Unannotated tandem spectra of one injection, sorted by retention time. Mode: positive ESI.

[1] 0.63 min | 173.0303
strong, 50-100%: m/z 122.0193 150.0143
medium, 15-50%: m/z 90.9033 149.9406
weak, 0-15%: m/z 99.0033 131.9299 132.0037 149.9598 167.9512

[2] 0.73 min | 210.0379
strong, 50-100%: m/z 84.9598 187.0219
medium, 15-50%: m/z 102.9703 145.9665 163.9771 169.0113 181.9876
weak, 0-15%: m/z 83.9299 119.9511 120.9810 142.9670 151.0388 186.9934 205.0327

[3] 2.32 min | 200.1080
strong, 50-100%: m/z 128.9510 146.9616
medium, 15-50%: m/z 88.9686 125.9612 135.9456 153.9562 158.9617 176.9706
weak, 0-15%: m/z 90.9479 106.9793 107.9505 114.9718 169.9784

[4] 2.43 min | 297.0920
strong, 50-100%: m/z 232.9285 250.9390 297.0927
weak, 0-15%: m/z 84.9599 129.0548 158.9281 176.9386 186.9227 194.9488 195.0612 204.9334 214.9178 222.9440 255.9442

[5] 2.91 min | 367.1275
strong, 50-100%: m/z 321.1224
medium, 15-50%: m/z 233.0701 277.0962
weak, 0-15%: m/z 163.0281 189.0435 207.0541 251.0805

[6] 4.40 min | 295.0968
strong, 50-100%: m/z 231.0543
medium, 15-50%: m/z 213.0434 249.0648
weak, 0-15%: m/z 254.0701

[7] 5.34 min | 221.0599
strong, 50-100%: m/z 175.0279
medium, 15-50%: m/z 193.0385
weak, 0-15%: m/z 90.9768 149.0233 157.0172 198.0443

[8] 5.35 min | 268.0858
strong, 50-100%: m/z 245.0698 263.0804
medium, 15-50%: m/z 227.0591
weak, 0-15%: m/z 171.0329 189.0437 209.0481 268.0865

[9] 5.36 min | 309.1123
strong, 50-100%: m/z 245.0699 263.0804
medium, 15-50%: m/z 227.0591
weak, 0-15%: m/z 268.0858

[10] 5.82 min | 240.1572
strong, 50-100%: m/z 197.0226 240.1572
medium, 15-50%: m/z 154.9757 162.9731 206.0279
weak, 0-15%: m/z 145.9703 153.9680 163.9813 171.9782 188.0168

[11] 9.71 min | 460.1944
strong, 50-100%: m/z 391.1466
medium, 15-50%: m/z 409.1570 414.1624
weak, 0-15%: m/z 119.0856 373.1352 396.1522

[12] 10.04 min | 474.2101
strong, 50-100%: m/z 405.1624
medium, 15-50%: m/z 423.1728 428.1782
weak, 0-15%: m/z 387.1514 410.1681

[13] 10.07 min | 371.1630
strong, 50-100%: m/z 371.1620
weak, 0-15%: m/z 89.0599 91.8702 95.0853 107.9182 109.1008 139.0363 255.1351 268.2632 303.1531 310.3068

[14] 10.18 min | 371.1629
strong, 50-100%: m/z 371.1632
weak, 0-15%: m/z 81.0699 95.0854 109.1013 109.1086 120.9986 149.1318 177.1631 268.2635 310.3112 325.2553 353.2498

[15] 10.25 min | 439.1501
strong, 50-100%: m/z 357.1474 371.1631

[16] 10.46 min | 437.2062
strong, 50-100%: m/z 437.2003
medium, 15-50%: m/z 81.0701 109.1012
weak, 0-15%: m/z 83.0859 89.0597 93.0700 95.0856 97.1013 111.1169 119.0857 123.1172 127.9234 149.0237 153.0846

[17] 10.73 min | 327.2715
strong, 50-100%: m/z 95.0160
medium, 15-50%: m/z 77.0056 327.2761
weak, 0-15%: m/z 113.0265 118.0320

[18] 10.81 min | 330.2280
strong, 50-100%: m/z 171.0140
medium, 15-50%: m/z 155.0190 239.1130 307.2121
weak, 0-15%: m/z 103.0389 153.0034 194.0298 221.1024 223.1180

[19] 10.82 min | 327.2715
strong, 50-100%: m/z 95.0160
medium, 15-50%: m/z 327.2732
weak, 0-15%: m/z 77.0056 83.0857 97.1011 113.0265 118.0320 309.2589

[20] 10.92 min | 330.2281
strong, 50-100%: m/z 171.0141
medium, 15-50%: m/z 155.0191 239.1132 307.2121
weak, 0-15%: m/z 153.0035 194.0301 221.1024 223.1183

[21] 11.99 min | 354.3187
strong, 50-100%: m/z 93.0367 95.0160 117.0731 131.0888 331.3029
medium, 15-50%: m/z 75.0265 77.0056 79.0213 118.0321 135.0839 313.2927 354.3192
weak, 0-15%: m/z 107.0523 147.0835

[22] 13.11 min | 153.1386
strong, 50-100%: m/z 89.0020 112.0179 153.1387
medium, 15-50%: m/z 98.0073 101.0111 117.9595 135.9701
weak, 0-15%: m/z 79.9967 88.0043 100.0144 111.9684 118.9676 140.9754

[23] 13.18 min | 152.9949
strong, 50-100%: m/z 89.0021 111.9684
medium, 15-50%: m/z 88.0044 88.9525 98.0073 100.0144 112.0180 117.9596 129.9790
weak, 0-15%: m/z 101.0113 111.0203 135.9702 140.9755 152.9950

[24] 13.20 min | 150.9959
strong, 50-100%: m/z 87.0041 113.9637
medium, 15-50%: m/z 77.9989 110.0201 131.9743
weak, 0-15%: m/z 99.0137

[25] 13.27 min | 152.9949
strong, 50-100%: m/z 89.0021 111.9685
medium, 15-50%: m/z 88.9525 98.0074 112.0181 129.9791
weak, 0-15%: m/z 88.0044 100.0145 101.0115 106.9631 117.9597 135.9703 140.9756 152.9951

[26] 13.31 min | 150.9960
strong, 50-100%: m/z 87.0042
medium, 15-50%: m/z 77.9990 110.0202 113.9638 131.9744
weak, 0-15%: m/z 96.0094

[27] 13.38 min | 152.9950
strong, 50-100%: m/z 111.9685
medium, 15-50%: m/z 88.9525 89.0021 98.0074 112.0181 129.9792
weak, 0-15%: m/z 88.0044 100.0144 101.0112 106.9631 117.9596 135.9703 140.9757 152.9952

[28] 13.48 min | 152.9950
strong, 50-100%: m/z 111.9685 129.9791
medium, 15-50%: m/z 88.9525 89.0021 98.0074
weak, 0-15%: m/z 88.0045 95.0493 100.0144 101.0112 106.9632 107.0858 112.0181 117.9596 135.9702

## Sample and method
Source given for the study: environmental samples
Mass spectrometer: Q Exactive
Study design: Non-targeted LC-MS/MS of solid-phase extracted (PPL) dissolved organic matter from coastal water and sea spray aerosol filters near the polluted river, compared with a reference pier site. The study asks whether anthropogenic chemicals and bacteria from coastal water pollution transfer to coastal aerosol.
Material: aerosol filter extract
Title: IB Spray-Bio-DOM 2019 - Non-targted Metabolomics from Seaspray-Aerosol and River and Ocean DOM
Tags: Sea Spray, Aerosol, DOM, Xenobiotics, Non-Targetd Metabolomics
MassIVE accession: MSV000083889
